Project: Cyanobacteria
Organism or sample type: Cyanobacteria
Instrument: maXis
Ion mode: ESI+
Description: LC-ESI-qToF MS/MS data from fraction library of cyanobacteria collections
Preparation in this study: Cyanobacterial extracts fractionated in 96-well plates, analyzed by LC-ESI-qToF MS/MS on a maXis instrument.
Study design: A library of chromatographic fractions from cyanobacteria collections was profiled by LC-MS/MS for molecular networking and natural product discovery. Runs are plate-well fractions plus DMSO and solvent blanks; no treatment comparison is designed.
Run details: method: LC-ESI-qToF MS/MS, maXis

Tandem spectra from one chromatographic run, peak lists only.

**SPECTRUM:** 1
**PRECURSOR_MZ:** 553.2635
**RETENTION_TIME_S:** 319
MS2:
263.1265,115;
278.0909,115;
284.2908,117;
327.3481,126;
381.0699,99;
419.1822,170;
420.1815,131;
420.7703,103;
431.1876,108;
439.7517,117;
451.2047,145;
470.8471,101;
487.2521,103;
491.2495,145;
518.2508,124;
529.6493,126;
533.2554,227;
534.2578,131;
534.5098,117;
538.8730,99;
550.2487,131;
551.2609,999
$$$$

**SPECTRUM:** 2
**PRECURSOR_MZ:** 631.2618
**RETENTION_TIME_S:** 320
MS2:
226.9526,98;
268.2652,127;
313.2715,113;
402.2074,103;
467.2348,83;
517.2498,93;
567.2460,109;
568.2573,86;
569.2612,87;
581.2211,135;
582.2110,89;
587.3239,83;
610.5712,84;
611.5880,165;
613.2388,89;
627.2665,142;
628.2735,330;
628.5783,155;
629.2896,127;
629.3344,130;
629.5839,93;
631.2541,999
$$$$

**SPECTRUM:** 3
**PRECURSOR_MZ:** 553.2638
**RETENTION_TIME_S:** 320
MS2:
186.0749,232;
222.2206,200;
233.2246,208;
258.0788,216;
261.0256,192;
270.2836,236;
297.1151,220;
351.1768,192;
396.1948,216;
416.8680,224;
440.4907,188;
463.2199,344;
471.0845,192;
479.2114,180;
515.2690,184;
524.2579,200;
533.2823,244;
550.2501,328;
550.3873,212;
551.2654,999;
551.3507,236;
551.4011,192
$$$$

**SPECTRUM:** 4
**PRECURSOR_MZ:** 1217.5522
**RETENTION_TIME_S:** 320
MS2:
334.1311,39;
475.2060,45;
501.7777,45;
538.2586,65;
563.2132,42;
576.3301,48;
591.2635,42;
609.2698,999;
610.2769,380;
611.2751,135;
622.2535,45;
623.2501,124;
623.3126,41;
625.2664,376;
626.2592,145;
627.2532,64;
631.2529,47;
645.2255,58;
647.3000,57;
651.5097,39;
688.5641,47;
924.0367,43
$$$$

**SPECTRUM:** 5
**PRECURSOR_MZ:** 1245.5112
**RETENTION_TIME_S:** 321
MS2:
448.9354,71;
537.2709,53;
538.2602,68;
539.2540,85;
547.3099,47;
569.2089,56;
577.2383,52;
609.2646,96;
610.4048,57;
611.2744,50;
623.2497,661;
624.2495,285;
625.1165,53;
625.2631,999;
626.2695,263;
626.9492,48;
627.2709,58;
638.2927,82;
653.2687,49;
1021.6560,74;
1176.6050,55;
1193.7897,50
$$$$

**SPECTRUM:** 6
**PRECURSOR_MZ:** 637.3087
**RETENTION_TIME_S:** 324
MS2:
149.0986,215;
437.2305,197;
447.2926,242;
462.2451,304;
481.2215,197;
487.2404,264;
503.2326,193;
509.2403,202;
517.3000,215;
520.2512,220;
534.2262,210;
535.2480,278;
561.2484,999;
562.2580,909;
563.2668,322;
564.2650,260;
579.2236,300;
587.7248,197;
609.2748,210;
609.7416,206;
611.2907,220;
633.4521,202
$$$$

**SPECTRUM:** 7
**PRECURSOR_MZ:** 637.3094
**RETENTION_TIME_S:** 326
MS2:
226.9488,33;
313.2750,29;
487.1978,28;
515.2432,28;
517.2591,64;
518.2747,28;
533.2664,35;
534.2506,33;
546.2780,31;
549.2484,30;
552.2282,32;
561.2494,329;
562.2561,222;
563.2576,95;
564.2638,29;
572.2283,34;
591.2859,31;
614.7596,28;
633.4658,48;
634.4650,68;
635.4570,40;
637.3009,999
$$$$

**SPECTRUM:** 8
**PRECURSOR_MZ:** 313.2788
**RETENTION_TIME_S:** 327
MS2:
188.0843,54;
208.1002,56;
215.0885,51;
216.0918,44;
221.0846,62;
222.0890,52;
228.0739,62;
229.0827,108;
231.1164,89;
235.0849,53;
236.0928,110;
237.1019,47;
244.1058,54;
250.1108,46;
251.1171,999;
252.1212,108;
260.1229,70;
261.1350,45;
264.1045,55;
274.1196,71;
275.1184,59;
289.1302,73
$$$$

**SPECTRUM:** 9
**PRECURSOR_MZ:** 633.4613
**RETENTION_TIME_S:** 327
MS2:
335.1335,46;
419.3588,29;
461.2287,34;
473.1970,29;
505.2578,29;
515.2446,40;
517.2556,109;
533.2593,66;
534.2562,42;
545.2561,46;
547.2758,51;
548.2688,32;
555.2350,44;
561.2488,999;
562.2490,146;
563.2678,121;
573.2512,67;
574.2505,30;
581.2111,34;
616.5670,31;
631.2524,175;
631.4415,154
$$$$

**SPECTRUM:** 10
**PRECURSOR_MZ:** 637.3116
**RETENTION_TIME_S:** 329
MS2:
488.2236,30;
505.2713,34;
516.2510,28;
517.2606,75;
518.2645,31;
533.2531,87;
534.2576,44;
535.2637,36;
543.2379,32;
546.2597,30;
547.2709,95;
548.2644,37;
561.2484,999;
562.2508,468;
563.2597,179;
564.2632,68;
565.2692,33;
573.2494,39;
633.4583,56;
634.3959,28;
634.4514,75;
635.4431,30
$$$$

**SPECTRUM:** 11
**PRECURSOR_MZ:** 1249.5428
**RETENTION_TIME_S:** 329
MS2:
538.2644,37;
539.2559,22;
543.2482,18;
565.2413,26;
566.2403,23;
581.2753,35;
582.2823,25;
607.2305,32;
607.2722,25;
623.2459,84;
624.2520,43;
624.3309,20;
624.4702,22;
624.7438,22;
625.2640,999;
626.1552,22;
626.2671,481;
627.2712,118;
627.7870,19;
628.2669,31;
637.3076,20;
647.2422,49
$$$$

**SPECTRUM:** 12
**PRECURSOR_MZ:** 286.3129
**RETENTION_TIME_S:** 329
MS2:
107.0966,104;
121.1026,70;
124.1218,85;
128.9825,63;
132.9640,60;
168.9160,58;
239.0952,94;
243.2283,114;
268.9471,58;
284.2905,182;
284.3323,63;
286.3102,999
$$$$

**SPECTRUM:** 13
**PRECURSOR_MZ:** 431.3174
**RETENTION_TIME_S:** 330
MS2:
158.9622,94;
211.0259,57;
226.9502,175;
226.9995,70;
251.1153,57;
273.1284,56;
307.7063,55;
331.0826,69;
348.1033,68;
363.1345,57;
363.9618,56;
365.0866,73;
368.1849,63;
387.3358,56;
410.0697,65;
411.3806,57;
418.2841,61;
421.2323,72;
429.3123,109;
429.4117,80;
429.4234,77;
431.3119,999
$$$$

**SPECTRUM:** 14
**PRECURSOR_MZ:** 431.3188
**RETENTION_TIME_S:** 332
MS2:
156.9496,114;
159.9653,81;
220.9233,83;
226.9499,126;
232.9909,73;
238.9065,75;
277.0964,73;
281.1198,69;
313.2789,87;
332.7904,73;
348.3186,89;
389.2103,69;
394.7348,75;
409.7270,77;
431.3128,999
$$$$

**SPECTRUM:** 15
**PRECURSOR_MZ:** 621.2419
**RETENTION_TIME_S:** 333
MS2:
421.2443,158;
451.2118,651;
452.2179,240;
465.2249,370;
466.2362,366;
477.2200,139;
479.2375,236;
491.2088,167;
492.2173,249;
493.2579,534;
494.2622,350;
503.2417,336;
521.2531,775;
523.2295,260;
537.2455,259;
538.2581,999;
547.2343,521;
564.2334,151;
565.2422,682;
566.2515,213;
581.2739,205;
618.4329,176
$$$$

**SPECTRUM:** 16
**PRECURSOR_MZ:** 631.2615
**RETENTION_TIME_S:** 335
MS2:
270.2737,40;
282.2764,69;
313.2730,44;
499.2016,46;
526.1917,53;
537.2264,323;
538.2266,92;
539.2404,57;
555.2307,82;
557.2448,60;
569.2493,42;
581.2135,171;
582.2141,82;
609.2628,53;
610.5782,80;
613.2366,92;
614.2459,43;
627.2655,70;
628.2689,42;
628.5777,71;
629.2689,43;
631.2523,999
$$$$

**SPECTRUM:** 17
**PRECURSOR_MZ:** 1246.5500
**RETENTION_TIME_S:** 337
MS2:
519.2390,65;
536.2288,89;
537.2527,38;
565.2391,58;
593.2698,38;
609.2661,345;
610.2739,183;
610.3353,38;
611.2694,69;
613.2276,55;
623.2826,205;
624.2919,103;
625.2662,95;
631.2543,120;
632.2697,50;
637.1418,45;
637.2625,999;
638.1489,39;
638.2682,422;
639.2745,205;
640.2769,40;
647.2292,45
$$$$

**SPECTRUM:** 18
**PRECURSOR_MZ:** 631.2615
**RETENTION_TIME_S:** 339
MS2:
144.0815,35;
226.9497,55;
282.2786,58;
283.2776,53;
288.9113,37;
362.9219,30;
424.8931,32;
487.7353,30;
537.2264,71;
538.2365,39;
555.2297,37;
581.2241,38;
582.2206,38;
610.5726,33;
611.5800,48;
613.2380,93;
614.2397,33;
625.2508,37;
628.2656,44;
628.5811,133;
629.5964,93;
631.2529,999
$$$$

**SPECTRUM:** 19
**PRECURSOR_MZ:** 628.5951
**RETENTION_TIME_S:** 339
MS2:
282.2740,113;
451.2153,158;
452.2180,230;
465.2249,144;
468.2324,126;
493.2484,149;
494.2626,222;
503.2404,149;
505.2488,173;
509.2050,132;
521.2490,149;
522.2510,198;
537.2274,287;
538.2519,342;
539.2561,313;
551.2421,115;
555.2476,126;
565.2407,253;
566.2440,121;
610.5700,201;
625.2642,999;
626.2681,759
$$$$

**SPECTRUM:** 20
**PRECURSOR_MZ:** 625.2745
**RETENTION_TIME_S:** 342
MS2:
407.2173,79;
451.2084,108;
452.2072,78;
465.2256,120;
466.2339,83;
492.2196,86;
493.2571,88;
494.2632,131;
503.2429,119;
504.2412,134;
520.2596,78;
523.2357,90;
531.2404,98;
532.2385,121;
537.2515,93;
538.2531,159;
539.2574,100;
549.2546,103;
550.2571,121;
560.2350,94;
565.2395,140;
623.2843,999
$$$$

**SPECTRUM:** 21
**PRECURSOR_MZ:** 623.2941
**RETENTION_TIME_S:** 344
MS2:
226.9542,367;
451.2086,399;
460.2224,393;
465.2308,356;
477.2296,526;
491.2124,367;
499.2096,404;
504.2419,547;
515.2418,537;
516.2518,452;
521.2612,436;
531.2402,526;
538.2574,871;
539.2663,404;
550.2542,999;
551.2595,367;
559.2341,616;
565.2493,388;
566.2494,441;
606.2893,377;
606.5018,361;
621.2690,446
$$$$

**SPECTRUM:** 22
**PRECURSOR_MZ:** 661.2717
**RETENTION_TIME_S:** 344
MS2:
352.1921,132;
443.2221,127;
489.2354,129;
493.2485,250;
497.2937,118;
498.2108,143;
499.2424,118;
500.2455,150;
509.2367,114;
515.2452,297;
521.1545,136;
521.2537,581;
525.2200,127;
534.2488,134;
543.2338,266;
544.2405,120;
570.2224,182;
571.2437,195;
572.2349,114;
617.2793,202;
638.7549,125;
661.2672,999
$$$$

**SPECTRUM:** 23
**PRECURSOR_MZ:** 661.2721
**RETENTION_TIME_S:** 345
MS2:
443.2244,207;
468.4145,240;
476.2524,224;
485.2377,216;
487.2010,199;
493.2614,224;
499.2469,485;
515.2366,477;
516.2499,261;
521.2531,734;
522.2534,651;
543.2374,999;
544.2399,353;
559.2244,361;
560.2180,203;
560.2510,199;
571.2301,332;
588.2308,207;
617.2740,618;
618.2790,386;
648.0803,191;
657.4541,191
$$$$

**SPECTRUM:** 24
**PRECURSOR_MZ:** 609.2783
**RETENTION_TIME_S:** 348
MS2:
163.0720,329;
372.2129,347;
475.2047,615;
476.2213,353;
477.2236,695;
485.2273,506;
502.2440,378;
503.2567,701;
504.2491,360;
516.2519,500;
520.2416,396;
522.2537,384;
531.2368,999;
532.2435,798;
534.2257,451;
549.2421,810;
550.2622,390;
559.2319,335;
561.2499,353;
591.2531,469;
592.2657,506;
607.2595,353
$$$$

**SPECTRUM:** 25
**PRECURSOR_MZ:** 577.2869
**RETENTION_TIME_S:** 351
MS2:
143.0823,585;
155.1073,585;
158.9656,656;
190.1505,913;
252.2640,585;
282.3289,742;
378.2080,699;
421.2440,599;
448.2584,685;
486.2554,713;
500.3567,628;
529.9517,756;
532.2359,699;
535.2733,999;
538.7530,614;
549.2867,928;
553.7921,685;
561.5457,628;
570.3256,614;
570.4111,785;
574.1583,599;
574.7498,599
$$$$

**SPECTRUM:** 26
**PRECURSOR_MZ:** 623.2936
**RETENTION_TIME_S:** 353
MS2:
126.0517,33;
477.2380,32;
487.2543,38;
503.2455,38;
510.2123,32;
524.2350,34;
531.2369,37;
533.2599,36;
537.2464,36;
538.2508,73;
547.2339,62;
549.2423,33;
550.2610,47;
559.2347,56;
565.2434,43;
605.2777,40;
606.2850,49;
620.4785,40;
620.5621,38;
621.2771,50;
621.5625,50;
623.2844,999
$$$$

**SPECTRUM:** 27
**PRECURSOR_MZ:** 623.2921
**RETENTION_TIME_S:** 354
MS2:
420.2596,411;
476.2208,433;
477.2143,636;
478.2324,713;
487.2200,384;
491.2081,428;
491.2476,428;
492.2349,785;
494.2574,390;
501.2216,642;
503.2404,379;
515.2392,428;
519.2338,598;
521.2440,494;
531.2358,417;
536.2454,999;
537.2386,379;
538.2545,603;
550.2562,368;
551.2574,785;
578.2470,384;
605.2745,390
$$$$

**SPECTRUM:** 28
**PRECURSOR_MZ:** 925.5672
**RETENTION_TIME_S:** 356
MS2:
146.0712,89;
233.1789,82;
263.2780,89;
270.9875,78;
286.9757,82;
315.2860,97;
345.2861,80;
488.7114,80;
537.2153,76;
549.2017,106;
583.2476,132;
601.4340,86;
620.6010,89;
655.2589,76;
655.9775,82;
707.1550,78;
790.0546,101;
863.5773,80;
922.0053,999;
922.1277,110;
923.0093,330;
924.0181,214
$$$$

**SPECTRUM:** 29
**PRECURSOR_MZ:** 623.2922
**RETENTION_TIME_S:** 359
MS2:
474.2305,34;
475.2265,33;
486.2019,38;
501.2277,40;
503.2492,44;
504.2389,63;
531.2396,55;
535.2370,45;
536.2383,45;
545.2389,44;
549.2487,100;
550.2603,64;
551.2672,57;
559.2346,81;
560.2449,34;
565.2412,68;
591.2551,42;
593.2526,53;
605.2852,52;
620.5574,34;
621.2678,349;
623.2841,999
$$$$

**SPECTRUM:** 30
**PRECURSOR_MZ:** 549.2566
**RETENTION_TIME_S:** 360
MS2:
162.1153,293;
186.1293,300;
194.0096,278;
238.0826,421;
251.1399,357;
345.2415,321;
359.2829,321;
398.2974,278;
433.1613,314;
449.2323,335;
456.8349,307;
461.1831,335;
463.2125,300;
521.2167,485;
521.2570,999;
522.2609,300;
523.2546,378;
526.4890,307;
529.4891,328;
546.4088,364;
547.5010,371;
547.6920,428
$$$$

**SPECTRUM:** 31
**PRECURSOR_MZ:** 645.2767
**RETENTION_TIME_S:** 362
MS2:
217.0326,37;
220.9351,37;
262.1913,38;
312.3073,45;
373.2665,66;
469.2359,37;
483.2120,38;
483.2455,42;
508.1874,66;
509.2411,93;
518.1470,41;
522.1933,50;
537.2258,348;
538.2323,76;
555.2468,50;
572.2442,45;
581.2142,49;
582.2219,66;
601.2830,88;
627.2599,47;
642.2956,42;
645.2681,999
$$$$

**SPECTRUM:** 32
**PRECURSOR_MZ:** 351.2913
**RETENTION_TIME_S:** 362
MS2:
112.1182,69;
114.9749,65;
170.0302,77;
223.0643,88;
245.0926,95;
249.0815,73;
250.0877,60;
257.9065,62;
293.0435,62;
293.1730,66;
304.1171,73;
308.9013,74;
312.1090,167;
312.2932,76;
321.1276,79;
322.1156,95;
326.1108,74;
333.2792,101;
340.1314,71;
349.1363,69;
349.1846,74;
351.2862,999
$$$$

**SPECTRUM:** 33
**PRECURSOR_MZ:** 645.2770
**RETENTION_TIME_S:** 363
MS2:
481.7281,148;
483.2539,146;
484.2677,128;
508.1818,196;
509.2343,341;
510.2396,153;
533.2534,241;
537.2233,999;
538.2285,269;
539.2222,226;
542.2585,141;
555.2368,434;
556.2377,171;
572.2372,156;
573.2277,148;
598.9237,131;
601.2766,143;
627.2590,269;
628.2769,158;
641.9995,131;
642.2930,228;
643.5276,188
$$$$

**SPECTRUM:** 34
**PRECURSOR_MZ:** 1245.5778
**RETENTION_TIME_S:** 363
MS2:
310.9861,69;
397.0315,55;
490.3150,53;
550.2664,51;
605.2780,117;
607.2809,57;
614.3209,72;
621.3000,38;
623.2838,999;
624.2877,365;
625.2457,48;
625.2872,120;
630.2531,60;
667.2565,64;
687.4631,55;
705.1970,44;
838.8989,57;
882.5146,58;
922.5497,57;
1039.5281,51;
1178.9967,57;
1212.8530,63
$$$$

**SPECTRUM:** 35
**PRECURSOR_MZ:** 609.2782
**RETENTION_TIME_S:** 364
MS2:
242.9316,23;
336.1681,25;
462.1967,26;
475.2062,40;
476.1439,27;
477.2278,39;
480.3571,26;
509.2330,24;
535.2310,25;
547.2343,33;
549.2524,67;
550.2550,141;
551.2567,47;
552.2616,33;
559.2361,25;
578.2071,27;
591.2491,24;
606.2750,27;
606.5387,24;
607.2534,543;
607.3704,27;
609.2712,999
$$$$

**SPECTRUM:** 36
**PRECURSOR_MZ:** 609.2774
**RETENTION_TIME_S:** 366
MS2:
251.1809,103;
434.2431,129;
435.2136,96;
449.2266,138;
461.2334,119;
463.2094,122;
463.2510,105;
475.2312,117;
477.2250,133;
478.2371,178;
486.1983,103;
491.2391,103;
532.2374,103;
535.2401,99;
547.2303,117;
549.2503,157;
550.2555,358;
551.2618,190;
552.2610,126;
591.2473,117;
607.2549,999;
607.5268,122
$$$$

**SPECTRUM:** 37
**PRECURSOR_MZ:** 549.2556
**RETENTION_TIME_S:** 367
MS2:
206.9883,425;
257.2480,416;
275.2439,416;
295.1949,416;
313.1694,407;
313.2030,703;
330.1593,425;
331.2150,842;
413.3507,999;
413.8404,481;
422.3395,434;
461.2301,407;
462.2021,518;
465.2108,425;
475.2072,583;
493.2498,814;
507.3170,481;
521.2596,925;
523.2587,629;
546.3719,407;
546.4443,897;
547.4069,647
$$$$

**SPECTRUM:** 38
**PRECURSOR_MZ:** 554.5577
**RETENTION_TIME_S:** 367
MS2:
125.0971,94;
127.9425,90;
284.2897,196;
295.1902,109;
301.1683,132;
301.2110,999;
302.2115,311;
303.2347,146;
313.2028,189;
331.2171,243;
347.7354,112;
392.2550,89;
416.2629,120;
422.8509,94;
519.0803,92;
522.4413,89;
534.5200,117;
535.5194,100;
536.5398,311;
537.5363,119;
551.2507,97;
551.4597,99
$$$$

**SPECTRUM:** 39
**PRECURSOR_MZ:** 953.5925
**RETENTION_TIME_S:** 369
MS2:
140.0652,58;
216.9151,53;
299.1701,70;
313.2739,54;
360.2495,59;
387.1705,56;
408.2975,64;
492.5072,53;
569.2230,53;
581.2427,54;
631.4622,53;
659.3544,220;
659.4639,55;
684.3817,56;
685.4235,53;
697.3344,72;
761.7097,64;
788.4332,68;
935.1840,61;
950.5543,71;
951.5593,68;
953.5782,999
$$$$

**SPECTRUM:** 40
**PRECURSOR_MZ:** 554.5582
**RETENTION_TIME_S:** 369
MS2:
189.1691,97;
228.2332,105;
256.2705,99;
257.2464,144;
264.2708,153;
270.2750,107;
301.2108,999;
301.2565,101;
302.2126,181;
303.2364,122;
303.7365,97;
332.2176,146;
413.3461,112;
413.8470,178;
420.2354,114;
422.3449,172;
433.8448,107;
435.8120,123;
536.5366,180;
537.2108,116;
551.2566,153;
552.2625,120
$$$$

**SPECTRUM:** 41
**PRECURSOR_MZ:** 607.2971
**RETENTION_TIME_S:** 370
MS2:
142.9348,44;
315.1591,33;
365.2095,35;
408.2294,33;
447.2144,36;
461.2303,52;
489.2633,43;
491.2893,38;
503.2489,37;
521.1866,35;
533.2588,69;
534.2559,83;
535.2717,102;
547.2255,44;
550.2537,122;
560.3831,34;
604.3977,64;
605.2657,89;
605.3317,35;
605.3701,38;
605.4031,46;
607.2922,999
$$$$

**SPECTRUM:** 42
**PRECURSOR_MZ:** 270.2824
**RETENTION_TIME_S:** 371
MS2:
111.1214,35;
122.0440,49;
139.1482,58;
170.1651,34;
177.2129,41;
193.1157,45;
226.9873,34;
230.2434,38;
246.8631,31;
250.2559,39;
258.8726,56;
270.2799,999
$$$$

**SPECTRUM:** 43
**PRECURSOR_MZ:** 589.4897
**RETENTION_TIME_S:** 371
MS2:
130.0244,274;
226.9453,259;
313.2158,223;
313.2646,223;
433.2463,238;
447.2071,254;
460.2238,355;
461.2340,325;
462.2411,233;
463.8768,218;
505.2181,289;
505.2705,294;
525.0925,299;
533.2523,999;
534.2546,573;
534.3503,299;
542.4553,304;
551.4108,238;
565.2698,340;
587.2664,259;
587.4681,243;
589.4968,218
$$$$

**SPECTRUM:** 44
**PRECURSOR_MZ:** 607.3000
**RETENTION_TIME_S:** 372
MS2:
434.2473,7;
447.2181,10;
459.2130,6;
460.2214,9;
461.2329,10;
463.2144,6;
477.2295,6;
505.2232,6;
506.2299,8;
517.2497,7;
519.2399,9;
533.2529,108;
534.2568,42;
535.2684,59;
536.2706,17;
537.2742,11;
550.2565,22;
559.2408,7;
579.2938,9;
587.4640,7;
604.4373,7;
607.2923,999
$$$$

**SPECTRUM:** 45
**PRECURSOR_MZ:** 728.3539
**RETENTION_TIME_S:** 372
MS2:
199.1048,82;
392.1370,74;
458.2444,71;
466.2529,72;
487.2029,75;
488.2170,98;
501.2253,149;
503.2366,88;
578.3153,118;
578.3488,71;
595.3329,85;
596.3298,71;
622.3107,113;
623.3284,71;
634.3206,162;
635.3170,185;
651.3242,211;
652.3211,75;
684.3357,85;
710.3337,999;
711.3364,423;
712.3440,88
$$$$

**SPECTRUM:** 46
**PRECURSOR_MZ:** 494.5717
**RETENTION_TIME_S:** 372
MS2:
115.0304,47;
161.1312,48;
171.1167,48;
189.0079,73;
221.1629,53;
226.9664,53;
242.2901,47;
270.3144,74;
276.0504,55;
295.1920,51;
410.0372,47;
424.2193,51;
430.7334,48;
444.7412,66;
449.7332,59;
455.2456,50;
471.8067,67;
482.2787,51;
484.2871,59;
492.3974,55;
492.8304,55;
494.5662,999
$$$$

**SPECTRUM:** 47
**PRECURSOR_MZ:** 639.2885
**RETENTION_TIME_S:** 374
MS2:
437.1835,178;
465.2312,252;
466.2368,223;
471.7589,121;
474.2392,166;
477.2249,154;
491.2113,228;
492.2058,142;
502.2294,209;
512.2287,116;
517.2410,128;
519.2384,157;
520.2384,194;
536.2384,216;
538.2591,216;
547.2496,161;
565.2398,280;
566.2506,119;
609.2648,128;
636.4113,140;
637.2639,999;
637.3932,154
$$$$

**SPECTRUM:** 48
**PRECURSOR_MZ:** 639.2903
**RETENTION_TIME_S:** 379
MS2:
451.2096,96;
465.2328,50;
466.2307,101;
480.2588,48;
491.2002,62;
492.2081,44;
493.2539,52;
494.2569,63;
501.2164,44;
519.2334,67;
520.2357,54;
521.2606,44;
523.2335,76;
536.2476,63;
537.2448,74;
538.2548,100;
565.2463,77;
566.2453,71;
567.2619,44;
579.2202,53;
637.2672,350;
639.2831,999
$$$$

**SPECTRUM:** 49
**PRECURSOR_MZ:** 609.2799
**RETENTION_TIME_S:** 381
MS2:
435.2205,16;
448.2212,7;
449.2322,10;
450.2430,9;
461.2309,8;
463.2108,23;
464.2155,7;
477.2283,31;
478.2330,21;
479.2361,6;
491.2402,7;
521.2168,11;
533.2535,50;
534.2560,37;
535.2679,31;
536.2674,19;
550.2571,143;
551.2598,63;
552.2613,11;
607.2915,453;
607.4417,8;
609.2726,999
$$$$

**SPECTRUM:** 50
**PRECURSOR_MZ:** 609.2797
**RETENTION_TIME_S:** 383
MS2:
435.2157,31;
449.2319,12;
450.2389,18;
461.2297,12;
462.2021,13;
463.2113,53;
464.2164,15;
477.2291,54;
478.2333,33;
479.2348,18;
521.2258,32;
533.2518,47;
534.2629,14;
535.2625,36;
536.2358,23;
537.2468,13;
549.2449,15;
550.2562,252;
551.2599,93;
552.2635,34;
607.2906,231;
609.2707,999
$$$$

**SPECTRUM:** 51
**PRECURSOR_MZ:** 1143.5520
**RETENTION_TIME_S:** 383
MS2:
130.1560,28;
222.0872,27;
226.9572,30;
270.1953,30;
301.2083,27;
374.9443,28;
441.2012,29;
482.4489,31;
533.2513,112;
534.2542,55;
535.2706,999;
536.2723,460;
536.7775,32;
537.2065,27;
537.2723,53;
557.2419,73;
607.2880,114;
608.2966,98;
609.2708,355;
610.2721,200;
611.2734,66;
679.5638,31
$$$$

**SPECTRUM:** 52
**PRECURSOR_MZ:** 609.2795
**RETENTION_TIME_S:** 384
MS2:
423.2358,120;
435.2173,137;
447.2127,118;
450.2383,208;
451.2404,196;
452.2289,122;
460.2303,157;
463.2124,420;
477.2268,479;
478.2326,379;
491.2339,198;
521.2122,298;
521.2509,157;
533.2520,495;
535.2284,175;
535.2731,190;
536.2730,247;
550.2565,999;
551.2618,862;
552.2563,130;
606.2775,124;
607.2910,906
$$$$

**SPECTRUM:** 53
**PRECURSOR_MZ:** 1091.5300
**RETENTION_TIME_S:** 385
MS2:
345.1496,33;
375.1988,21;
406.2212,22;
433.2028,22;
514.2488,23;
533.2578,27;
535.2699,186;
536.2244,22;
536.2736,118;
537.2711,21;
537.2802,21;
539.2392,21;
557.2512,999;
558.1806,25;
558.2534,384;
559.2596,105;
579.2290,30;
596.2086,22;
601.2213,21;
650.5553,21;
851.6818,31;
1087.6157,24
$$$$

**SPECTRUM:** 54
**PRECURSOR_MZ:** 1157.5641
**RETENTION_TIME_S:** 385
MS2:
425.3225,44;
535.2689,999;
535.4642,48;
536.2770,240;
537.2748,109;
539.2618,45;
557.2495,49;
579.2275,45;
596.2621,57;
600.2686,45;
601.2032,55;
614.6413,53;
623.2859,351;
624.2875,277;
624.3806,45;
626.2386,57;
631.2526,48;
648.2171,52;
684.5384,49;
782.7771,45;
1118.3385,48;
1119.7966,57
$$$$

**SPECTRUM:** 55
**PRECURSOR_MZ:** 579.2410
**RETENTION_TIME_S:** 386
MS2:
161.0197,361;
183.2216,296;
275.1314,361;
283.1451,316;
285.1851,256;
313.1585,256;
399.7243,348;
407.2224,263;
409.2469,296;
435.2386,283;
449.2280,447;
452.2360,368;
459.7915,269;
478.2398,283;
494.2267,283;
513.1746,256;
522.2180,302;
529.1268,283;
549.2518,999;
553.2784,506;
566.2872,296;
576.5269,381
$$$$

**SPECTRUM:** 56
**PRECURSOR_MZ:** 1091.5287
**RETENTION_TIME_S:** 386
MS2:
315.2011,40;
331.1688,30;
483.2137,27;
484.3082,27;
515.2762,32;
520.6273,28;
535.2682,211;
536.2678,121;
538.2767,37;
539.2302,43;
546.9324,26;
557.2490,999;
557.4333,26;
558.2548,268;
559.2620,84;
559.3251,36;
579.2307,58;
581.2377,27;
588.2742,26;
779.1442,31;
785.5685,28;
1091.5389,41
$$$$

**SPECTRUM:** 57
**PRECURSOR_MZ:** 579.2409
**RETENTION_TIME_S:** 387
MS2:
147.1244,571;
167.0225,535;
270.3196,523;
273.2037,630;
288.9216,523;
347.3235,571;
386.1453,511;
422.2632,583;
476.2263,678;
477.2083,642;
501.3499,571;
505.3284,547;
506.2057,583;
519.2072,511;
521.2353,547;
539.2335,738;
560.5416,583;
569.2137,559;
576.3658,785;
576.5380,928;
577.2886,535;
577.5543,999
$$$$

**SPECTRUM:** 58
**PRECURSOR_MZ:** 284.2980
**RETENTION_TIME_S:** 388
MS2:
102.0891,8;
111.1130,11;
116.1130,14;
126.0987,10;
144.1390,10;
163.1459,12;
165.1860,10;
181.1586,10;
209.1017,9;
226.7805,10;
241.1822,11;
243.1344,10;
247.2424,10;
265.1418,12;
265.2520,10;
265.3169,10;
268.1449,12;
268.3003,28;
268.9701,10;
282.2788,17;
284.2943,999
$$$$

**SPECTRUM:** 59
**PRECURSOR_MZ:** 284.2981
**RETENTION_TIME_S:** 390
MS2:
96.0855,14;
102.0876,20;
114.1313,19;
135.0097,16;
136.0524,17;
138.9205,17;
140.1384,23;
144.1414,19;
153.1207,17;
202.8886,17;
207.1004,18;
213.1357,18;
229.2117,21;
235.2198,17;
243.2544,18;
250.2229,15;
257.7785,18;
261.1286,18;
261.8753,20;
262.0622,17;
265.2570,14;
284.2944,999
$$$$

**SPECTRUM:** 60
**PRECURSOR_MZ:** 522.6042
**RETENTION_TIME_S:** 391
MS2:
184.8958,311;
199.1327,311;
227.0741,328;
237.1038,541;
237.1559,336;
270.3136,999;
271.3177,418;
282.2719,401;
308.9429,377;
320.8555,377;
385.1798,344;
423.3383,360;
423.3707,508;
433.2481,320;
458.4868,328;
464.2538,434;
480.9853,352;
488.3773,336;
498.4928,467;
518.0604,410;
519.5173,328;
520.5809,360
$$$$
